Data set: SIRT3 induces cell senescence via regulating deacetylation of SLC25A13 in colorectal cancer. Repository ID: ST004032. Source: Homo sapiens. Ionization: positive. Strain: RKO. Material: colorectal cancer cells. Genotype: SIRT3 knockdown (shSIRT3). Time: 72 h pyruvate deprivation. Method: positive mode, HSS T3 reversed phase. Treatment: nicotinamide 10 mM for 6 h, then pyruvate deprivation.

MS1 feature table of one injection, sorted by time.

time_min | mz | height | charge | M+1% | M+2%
1.40 | 109.0283 | 8.5e5 | - | - | -
1.40 | 82.0654 | 7.3e5 | - | - | -
1.40 | 121.1220 | 5.9e5 | - | - | -
1.40 | 391.2821 | 3.6e5 | - | - | -
1.41 | 200.0519 | 3.9e6 | - | - | -
1.41 | 292.1010 | 3.7e6 | - | - | -
1.41 | 274.0901 | 3.6e6 | - | - | -
1.41 | 93.0547 | 2.6e6 | - | - | -
1.41 | 97.0284 | 2.2e6 | - | - | -
1.41 | 190.9707 | 1.6e6 | - | - | -
1.41 | 234.0960 | 1.3e6 | - | - | -
1.41 | 302.0831 | 1.1e6 | - | - | -
1.41 | 174.0753 | 9.1e5 | - | - | -
1.41 | 412.0336 | 5.2e5 | - | - | -
1.41 | 234.9965 | 3.1e5 | - | - | -
1.43 | 118.0745 | 4.9e6 | - | - | -
1.43 | 88.0217 | 4.4e6 | - | - | -
1.43 | 124.0389 | 4.3e6 | - | - | -
1.43 | 354.0751 | 4.2e6 | - | - | -
1.43 | 117.0674 | 3.9e6 | - | - | -
1.43 | 83.0606 | 3.9e6 | - | - | -
1.43 | 186.0752 | 3.6e6 | - | - | -
1.43 | 266.0733 | 3.6e6 | - | - | -
1.43 | 144.0648 | 3.0e6 | - | - | -
1.43 | 217.0672 | 2.9e6 | - | - | -
1.43 | 176.0399 | 2.9e6 | - | - | -
1.43 | 132.0696 | 2.6e6 | - | - | -
1.43 | 194.0473 | 2.4e6 | - | - | -
1.43 | 277.1015 | 2.2e6 | - | - | -
1.43 | 269.0729 | 2.2e6 | - | - | -
1.43 | 147.1202 | 2.1e6 | - | - | -
1.43 | 114.0547 | 2.0e6 | - | - | -
1.43 | 369.2478 | 2.0e6 | - | - | -
1.43 | 132.0680 | 1.9e6 | - | - | -
1.43 | 242.1122 | 1.9e6 | - | - | -
1.43 | 141.0651 | 1.6e6 | - | - | -
1.43 | 245.0755 | 1.6e6 | - | - | -
1.43 | 176.0908 | 1.4e6 | - | - | -
1.43 | 160.0597 | 1.4e6 | - | - | -
1.43 | 368.0207 | 1.4e6 | - | - | -
1.43 | 262.0907 | 1.3e6 | - | - | -
1.43 | 219.0965 | 1.2e6 | - | - | -
1.43 | 146.0805 | 1.1e6 | - | - | -
1.43 | 370.0496 | 1.1e6 | - | - | -
1.43 | 192.0857 | 1.0e6 | - | - | -
1.43 | 142.0493 | 8.6e5 | - | - | -
1.43 | 158.1168 | 8.2e5 | - | - | -
1.43 | 172.0959 | 7.2e5 | - | - | -
1.43 | 159.0625 | 5.8e5 | - | - | -
1.43 | 139.0860 | 3.7e5 | - | - | -
1.44 | 162.0753 | 4.6e6 | - | - | -
1.44 | 267.0573 | 4.5e6 | - | - | -
1.44 | 160.0337 | 3.2e6 | - | - | -
1.44 | 369.0051 | 2.8e6 | - | - | -
1.44 | 143.0333 | 2.0e6 | - | - | -
1.44 | 772.0068 | 1.8e6 | - | - | -
1.44 | 98.0601 | 1.7e6 | - | - | -
1.44 | 731.9891 | 1.6e6 | - | - | -
1.44 | 154.0258 | 1.5e6 | - | - | -
1.44 | 793.9885 | 1.5e6 | - | - | -
1.44 | 184.0571 | 1.1e6 | - | - | -
1.44 | 137.0452 | 1.0e6 | - | - | -
1.44 | 349.0527 | 1.0e6 | - | - | -
1.46 | 126.0545 | 1.6e6 | - | - | -
1.46 | 127.0151 | 1.4e6 | - | - | -
1.46 | 148.9968 | 1.2e6 | - | - | -
1.46 | 140.0370 | 5.0e5 | - | - | -
1.47 | 200.9737 | 3.7e6 | - | - | -
1.47 | 101.0032 | 2.2e6 | - | - | -
1.47 | 258.9319 | 1.9e6 | - | - | -
1.47 | 216.9217 | 1.6e6 | - | - | -
1.47 | 194.9658 | 8.8e5 | - | - | -
1.47 | 320.9318 | 8.8e5 | - | - | -
1.47 | 298.9500 | 7.8e5 | - | - | -
1.47 | 260.9289 | 7.7e5 | - | - | -
1.47 | 216.9476 | 7.5e5 | - | - | -
1.47 | 316.8903 | 7.0e5 | - | - | -
1.47 | 268.8926 | 5.8e5 | - | - | -
1.47 | 218.9187 | 5.6e5 | - | - | -
1.47 | 160.0961 | 4.4e5 | - | - | -
1.47 | 229.9792 | 4.0e5 | - | - | -
1.48 | 138.9058 | 4.3e6 | - | - | -
1.48 | 254.8224 | 4.2e6 | - | - | -
1.48 | 96.9218 | 4.1e6 | - | - | -
1.48 | 180.9031 | 3.8e6 | - | - | -
1.48 | 140.9029 | 2.9e6 | - | - | -
1.48 | 222.8875 | 2.7e6 | - | - | -
1.48 | 202.1792 | 2.3e6 | - | - | -
1.48 | 206.8930 | 2.3e6 | - | - | -
1.48 | 146.1645 | 2.0e6 | - | - | -
1.48 | 270.7962 | 1.5e6 | - | - | -
1.48 | 208.8900 | 1.4e6 | - | - | -
1.48 | 158.9213 | 1.4e6 | - | - | -
1.48 | 220.0077 | 1.3e6 | - | - | -
1.48 | 340.8012 | 1.0e6 | - | - | -
1.48 | 238.8613 | 9.7e5 | - | - | -
1.48 | 224.8845 | 9.5e5 | - | - | -
1.48 | 201.0513 | 9.4e5 | - | - | -
1.48 | 398.7593 | 9.0e5 | - | - | -
1.48 | 222.8667 | 8.8e5 | - | - | -
1.48 | 332.7486 | 7.9e5 | - | - | -
1.48 | 456.7177 | 7.9e5 | - | - | -
1.48 | 241.1534 | 7.7e5 | - | - | -
1.48 | 328.7545 | 6.9e5 | - | - | -
1.48 | 434.6885 | 6.7e5 | - | - | -
1.48 | 224.8638 | 6.4e5 | - | - | -
1.48 | 148.9346 | 6.4e5 | - | - | -
1.48 | 238.9656 | 5.7e5 | - | - | -
1.48 | 324.8065 | 5.5e5 | - | - | -
1.48 | 245.0150 | 5.4e5 | - | - | -
1.48 | 142.9000 | 5.4e5 | - | - | -
1.48 | 334.7932 | 4.8e5 | - | - | -
1.48 | 196.8770 | 4.3e5 | - | - | -
1.48 | 240.8586 | 3.8e5 | - | - | -
1.48 | 334.7459 | 3.6e5 | - | - | -
1.48 | 332.7961 | 3.4e5 | - | - | -
1.48 | 119.0187 | 3.2e5 | - | - | -
1.48 | 274.9889 | 3.2e5 | - | - | -
1.50 | 256.8194 | 5.4e6 | - | - | -
1.50 | 140.0677 | 4.8e6 | - | - | -
1.50 | 162.0494 | 4.2e6 | - | - | -
1.50 | 258.8165 | 2.5e6 | - | - | -
1.50 | 314.7777 | 2.4e6 | - | - | -
1.50 | 272.7933 | 2.1e6 | - | - | -
1.50 | 280.8458 | 2.0e6 | - | - | -
1.50 | 372.7360 | 1.8e6 | - | - | -
1.50 | 316.7748 | 1.5e6 | - | - | -
1.50 | 223.0331 | 1.2e6 | - | - | -
1.50 | 98.9188 | 1.2e6 | - | - | -
1.50 | 388.7100 | 1.1e6 | - | - | -
1.50 | 112.8955 | 1.0e6 | - | - | -
1.50 | 296.8197 | 9.1e5 | - | - | -
1.50 | 448.6653 | 8.6e5 | - | - | -
1.50 | 188.1749 | 8.5e5 | - | - | -
1.50 | 490.6497 | 7.5e5 | - | - | -
1.50 | 488.6524 | 7.4e5 | - | - | -
1.50 | 282.0076 | 7.4e5 | - | - | -
1.50 | 260.8135 | 6.8e5 | - | - | -
1.50 | 454.7204 | 6.4e5 | - | - | -
1.50 | 414.7333 | 6.3e5 | - | - | -
1.50 | 396.7624 | 5.9e5 | - | - | -
1.50 | 200.9058 | 5.7e5 | - | - | -
1.50 | 492.6470 | 5.6e5 | - | - | -
1.50 | 428.6974 | 5.4e5 | - | - | -
1.50 | 376.7776 | 5.3e5 | - | - | -
1.50 | 376.7302 | 5.3e5 | - | - | -
1.50 | 356.7749 | 5.1e5 | - | - | -
1.50 | 450.6623 | 5.0e5 | - | - | -
1.50 | 606.5655 | 4.3e5 | - | - | -
1.50 | 273.9606 | 4.0e5 | - | - | -
1.50 | 90.9768 | 4.0e5 | - | - | -
1.50 | 444.6712 | 4.0e5 | - | - | -
1.50 | 318.7719 | 4.0e5 | - | - | -
1.50 | 286.7702 | 3.9e5 | - | - | -
1.50 | 530.6499 | 3.6e5 | - | - | -
1.50 | 342.7982 | 3.4e5 | - | - | -
1.50 | 128.0189 | 3.2e5 | - | - | -
1.50 | 378.7747 | 3.1e5 | - | - | -
1.51 | 196.8642 | 2.3e6 | - | - | -
1.51 | 198.8612 | 2.1e6 | - | - | -
1.51 | 312.7806 | 1.4e6 | - | - | -
1.51 | 374.7331 | 1.3e6 | - | - | -
1.51 | 282.8428 | 1.3e6 | - | - | -
1.51 | 430.6943 | 1.3e6 | - | - | -
1.51 | 432.6915 | 1.3e6 | - | - | -
1.51 | 274.7904 | 1.1e6 | - | - | -
1.51 | 338.8041 | 1.0e6 | - | - | -
1.51 | 330.7516 | 8.7e5 | - | - | -
1.51 | 370.7392 | 8.5e5 | - | - | -
1.51 | 316.8222 | 7.7e5 | - | - | -
1.51 | 390.7069 | 7.6e5 | - | - | -
1.51 | 446.6683 | 7.1e5 | - | - | -
1.51 | 200.8583 | 6.9e5 | - | - | -
1.51 | 298.8168 | 6.5e5 | - | - | -
1.51 | 354.7778 | 5.9e5 | - | - | -
1.51 | 458.7148 | 5.8e5 | - | - | -
1.51 | 506.6238 | 5.3e5 | - | - | -
1.51 | 472.6921 | 5.2e5 | - | - | -
1.51 | 514.6762 | 4.4e5 | - | - | -
1.51 | 386.7128 | 4.4e5 | - | - | -
1.51 | 548.6074 | 4.4e5 | - | - | -
1.51 | 504.6267 | 4.0e5 | - | - | -
1.51 | 169.0938 | 4.0e5 | - | - | -
1.51 | 516.6736 | 4.0e5 | - | - | -
1.51 | 400.7564 | 3.8e5 | - | - | -
1.51 | 105.0729 | 3.7e5 | - | - | -
1.51 | 608.5635 | 3.7e5 | - | - | -
1.51 | 203.2222 | 3.5e5 | - | - | -
1.51 | 550.6047 | 3.5e5 | - | - | -
1.51 | 392.7041 | 3.3e5 | - | - | -
1.51 | 287.9374 | 3.2e5 | - | - | -
1.53 | 271.9636 | 1.0e6 | - | - | -
1.53 | 318.8193 | 7.9e5 | - | - | -
1.53 | 310.9031 | 5.9e5 | - | - | -
1.53 | 434.7359 | 5.9e5 | - | - | -
1.53 | 212.8380 | 5.7e5 | - | - | -
1.53 | 274.8378 | 5.5e5 | - | - | -
1.53 | 194.1168 | 4.4e5 | - | - | -
1.53 | 156.8768 | 4.3e5 | - | - | -
1.53 | 374.7807 | 3.8e5 | - | - | -
1.53 | 248.1480 | 3.7e5 | - | - | -
1.53 | 392.7514 | 3.2e5 | - | - | -
1.54 | 156.0761 | 3.9e6 | 1 | 7 | -
1.54 | 230.9630 | 2.7e6 | - | - | -
1.54 | 214.0133 | 2.6e6 | - | - | -
1.54 | 252.9447 | 1.6e6 | - | - | -
1.54 | 233.1121 | 9.1e5 | - | - | -
1.54 | 110.0711 | 8.5e5 | - | - | -
1.54 | 207.9713 | 5.7e5 | - | - | -
1.54 | 268.9186 | 4.3e5 | - | - | -
1.54 | 491.9488 | 4.1e5 | - | - | -
1.54 | 329.9218 | 3.7e5 | - | - | -
1.56 | 208.9812 | 4.2e6 | - | - | -
1.56 | 679.1013 | 2.7e6 | 1 | 26 | 13
1.56 | 146.0264 | 2.6e6 | - | - | -
1.56 | 701.0834 | 1.3e6 | 1 | 29 | -
1.56 | 235.9952 | 7.7e5 | - | - | -
1.56 | 723.0648 | 6.7e5 | - | - | -
1.56 | 150.0131 | 6.6e5 | - | - | -
1.56 | 185.0759 | 6.0e5 | - | - | -
1.56 | 372.9029 | 4.9e5 | - | - | -
1.56 | 350.9212 | 4.6e5 | - | - | -
1.56 | 484.1141 | 4.5e5 | - | - | -
1.56 | 100.0216 | 4.4e5 | - | - | -
1.56 | 177.0239 | 4.1e5 | - | - | -
1.56 | 246.9369 | 4.0e5 | - | - | -
1.56 | 176.9916 | 3.2e5 | - | - | -
1.56 | 307.0633 | 2.9e5 | - | - | -
1.57 | 657.1197 | 4.0e6 | 1 | 26 | 7
1.57 | 308.0807 | 3.9e6 | 2 | 33 | -
1.57 | 185.0315 | 9.8e5 | - | - | -
1.57 | 155.0420 | 9.5e5 | - | - | -
1.57 | 309.2018 | 6.9e5 | - | - | -
1.57 | 260.8611 | 6.8e5 | - | - | -
1.57 | 799.0591 | 5.2e5 | - | - | -
1.57 | 673.0928 | 3.9e5 | - | - | -
1.57 | 843.0221 | 3.5e5 | - | - | -
1.57 | 821.0400 | 3.5e5 | - | - | -
1.57 | 695.0744 | 3.3e5 | - | - | -
1.58 | 106.0498 | 1.5e6 | - | - | -
1.58 | 431.9934 | 1.4e6 | - | - | -
1.58 | 390.0087 | 1.0e6 | - | - | -
1.58 | 342.8457 | 6.7e5 | - | - | -
1.58 | 489.9520 | 6.5e5 | - | - | -
1.58 | 285.9156 | 5.8e5 | - | - | -
1.58 | 777.0766 | 5.7e5 | - | - | -
1.58 | 182.0414 | 5.5e5 | - | - | -
1.58 | 128.0314 | 5.2e5 | - | - | -
1.58 | 447.9673 | 4.2e5 | - | - | -
1.58 | 178.0579 | 3.6e5 | - | - | -
1.58 | 76.0217 | 3.0e5 | - | - | -
1.58 | 391.9217 | 2.9e5 | - | - | -
1.60 | 142.0469 | 2.0e6 | - | - | -
1.60 | 164.0286 | 1.6e6 | - | - | -
1.60 | 164.0076 | 1.4e6 | - | - | -
1.60 | 206.0543 | 1.3e6 | - | - | -
1.60 | 185.9894 | 8.7e5 | - | - | -
1.60 | 133.0603 | 8.1e5 | - | - | -
1.60 | 320.8639 | 7.5e5 | - | - | -
1.60 | 333.9633 | 7.2e5 | - | - | -
1.60 | 148.0032 | 6.3e5 | - | - | -
1.60 | 284.8874 | 5.3e5 | - | - | -
1.60 | 212.9525 | 4.5e5 | - | - | -
1.60 | 336.8377 | 4.2e5 | - | - | -
1.60 | 651.1107 | 4.0e5 | - | - | -
1.60 | 124.9371 | 3.9e5 | - | - | -
1.60 | 433.9900 | 3.8e5 | - | - | -
1.60 | 322.8607 | 3.2e5 | - | - | -
1.60 | 515.9753 | 3.2e5 | - | - | -
1.61 | 374.0347 | 4.9e6 | 1 | 13 | -
1.61 | 142.0258 | 1.6e6 | - | - | -
1.61 | 156.0260 | 1.0e6 | - | - | -
1.61 | 238.0438 | 6.4e5 | - | - | -
1.61 | 163.9760 | 4.0e5 | - | - | -
1.61 | 382.0272 | 3.8e5 | - | - | -
1.61 | 106.1111 | 3.0e5 | - | - | -
1.61 | 283.9869 | 2.9e5 | - | - | -
1.63 | 102.0550 | 4.4e6 | - | - | -
1.63 | 472.0117 | 2.1e6 | 1 | 16 | -
1.63 | 134.0443 | 2.0e6 | - | - | -
1.63 | 493.9934 | 1.4e6 | - | - | -
1.63 | 96.8411 | 7.4e5 | - | - | -
1.63 | 104.1107 | 5.7e5 | - | - | -
1.63 | 105.1040 | 4.4e5 | - | - | -
1.63 | 263.1224 | 3.9e5 | - | - | -
1.63 | 191.0151 | 3.5e5 | - | - | -
1.63 | 163.1151 | 3.3e5 | - | - | -
1.64 | 169.0576 | 3.4e6 | - | - | -
1.64 | 368.0271 | 1.2e6 | - | - | -
1.64 | 613.9512 | 4.5e5 | - | - | -
1.64 | 151.0472 | 4.2e5 | - | - | -
1.64 | 509.9674 | 4.0e5 | - | - | -
1.64 | 310.9976 | 3.5e5 | - | - | -
1.64 | 105.0032 | 3.2e5 | - | - | -
1.64 | 315.0791 | 3.1e5 | - | - | -
1.66 | 346.0455 | 3.6e6 | - | - | -
1.66 | 143.0333 | 1.9e6 | - | - | -
1.66 | 360.0452 | 6.7e5 | - | - | -
1.66 | 172.9762 | 6.4e5 | - | - | -
1.66 | 399.1423 | 6.3e5 | - | - | -
1.66 | 76.0219 | 4.5e5 | - | - | -
1.66 | 404.8455 | 3.2e5 | - | - | -
1.67 | 126.0545 | 1.4e6 | - | - | -
1.67 | 591.9694 | 6.0e5 | - | - | -
1.67 | 487.9853 | 3.9e5 | - | - | -
1.67 | 357.0539 | 3.2e5 | - | - | -
1.67 | 327.9553 | 3.0e5 | - | - | -
1.68 | 450.0296 | 2.7e6 | - | - | -
1.68 | 382.8637 | 9.8e5 | - | - | -
1.68 | 338.0633 | 8.0e5 | - | - | -
1.68 | 196.0197 | 4.8e5 | - | - | -
1.68 | 569.9878 | 4.3e5 | - | - | -
1.68 | 409.9579 | 4.0e5 | - | - | -
1.68 | 466.0030 | 3.9e5 | - | - | -
1.70 | 262.9055 | 2.5e6 | - | - | -
1.70 | 190.9707 | 7.8e5 | - | - | -
1.70 | 216.0622 | 7.2e5 | - | - | -
1.70 | 116.9945 | 5.2e5 | - | - | -
1.70 | 347.0488 | 4.6e5 | - | - | -
1.70 | 261.0357 | 4.5e5 | - | - | -
1.71 | 136.0612 | 2.9e6 | - | - | -
1.71 | 240.9237 | 7.8e5 | - | - | -
1.71 | 100.9884 | 4.9e5 | - | - | -
1.71 | 94.0653 | 3.6e5 | - | - | -
1.73 | 115.0386 | 2.8e6 | - | - | -
1.73 | 113.0595 | 7.0e5 | - | - | -
1.73 | 168.9889 | 4.7e5 | - | - | -
1.73 | 336.9419 | 3.5e5 | - | - | -
1.73 | 103.0583 | 3.3e5 | - | - | -
1.74 | 126.0545 | 1.7e6 | - | - | -
1.74 | 313.0277 | 4.4e5 | - | - | -
1.74 | 451.0325 | 4.0e5 | - | - | -
1.74 | 243.0252 | 2.9e5 | - | - | -
1.76 | 143.0332 | 2.3e6 | - | - | -
1.76 | 144.0649 | 1.9e6 | - | - | -
1.76 | 132.0812 | 3.8e5 | - | - | -
1.76 | 149.9604 | 3.1e5 | - | - | -
1.76 | 335.0719 | 3.0e5 | - | - | -
1.77 | 136.0612 | 4.0e6 | - | - | -
1.77 | 173.0202 | 1.5e6 | - | - | -
1.77 | 196.9602 | 3.8e5 | - | - | -
1.77 | 98.9875 | 3.4e5 | - | - | -
1.78 | 263.1449 | 1.2e6 | - | - | -
1.78 | 348.0422 | 3.9e5 | - | - | -
1.78 | 212.0420 | 3.5e5 | - | - | -
1.78 | 242.1122 | 3.1e5 | - | - | -
1.80 | 81.0702 | 4.7e6 | - | - | -
1.80 | 102.0913 | 3.3e6 | - | - | -
1.81 | 157.0101 | 5.2e6 | 1 | 4 | -
1.81 | 178.9918 | 2.7e6 | - | - | -
1.81 | 132.0721 | 5.1e5 | - | - | -
1.83 | 136.0612 | 5.2e6 | - | - | -
1.83 | 283.1247 | 2.5e6 | 1 | 11 | -
1.83 | 96.8413 | 4.6e5 | - | - | -
1.83 | 95.0605 | 3.9e5 | - | - | -
1.84 | 324.0574 | 5.2e6 | 1 | 10 | -
1.84 | 102.0549 | 3.9e6 | - | - | -
1.84 | 143.0333 | 2.4e6 | - | - | -
1.84 | 267.1185 | 1.5e6 | - | - | -
1.84 | 108.0443 | 1.1e6 | - | - | -
1.84 | 346.0382 | 9.9e5 | - | - | -
1.84 | 280.1014 | 4.8e5 | - | - | -
1.84 | 431.0704 | 4.7e5 | - | - | -
1.84 | 97.0397 | 4.6e5 | - | - | -
1.84 | 219.1733 | 4.0e5 | - | - | -
1.84 | 222.0961 | 3.4e5 | - | - | -
1.84 | 118.0811 | 3.4e5 | - | - | -
1.86 | 112.0503 | 1.7e6 | - | - | -
1.86 | 113.0231 | 8.1e5 | - | - | -
1.86 | 335.0620 | 8.1e5 | - | - | -
1.86 | 135.9448 | 6.0e5 | - | - | -
1.86 | 135.0799 | 5.5e5 | - | - | -
1.86 | 251.0682 | 4.8e5 | - | - | -
1.86 | 287.2201 | 3.6e5 | - | - | -
1.87 | 158.9606 | 7.1e5 | - | - | -
1.87 | 254.9739 | 5.9e5 | - | - | -
1.87 | 637.1544 | 4.9e5 | - | - | -
1.87 | 659.1352 | 3.8e5 | - | - | -
1.89 | 119.0893 | 4.8e6 | 1 | 13 | -
1.89 | 113.0595 | 7.1e5 | - | - | -
1.89 | 76.0220 | 5.0e5 | - | - | -
1.90 | 362.9833 | 8.9e5 | - | - | -
1.90 | 269.1342 | 6.8e5 | - | - | -
1.90 | 249.1067 | 4.9e5 | - | - | -
1.90 | 150.0544 | 3.3e5 | - | - | -
1.92 | 79.0545 | 1.2e6 | - | - | -
1.92 | 279.1106 | 3.6e5 | - | - | -
1.92 | 149.9397 | 2.9e5 | - | - | -
1.93 | 101.0961 | 4.0e6 | - | - | -
1.93 | 336.0460 | 3.1e6 | 1 | 13 | -
1.93 | 140.0676 | 1.4e6 | - | - | -
1.93 | 135.0023 | 1.4e6 | - | - | -
1.93 | 188.0343 | 8.3e5 | - | - | -
1.93 | 245.1119 | 4.5e5 | - | - | -
1.93 | 520.0969 | 4.1e5 | - | - | -
1.93 | 229.1171 | 3.7e5 | - | - | -
1.95 | 102.0549 | 4.1e6 | - | - | -
1.95 | 124.0389 | 2.1e6 | - | - | -
1.95 | 126.0545 | 1.9e6 | - | - | -
1.95 | 93.0547 | 1.8e6 | - | - | -
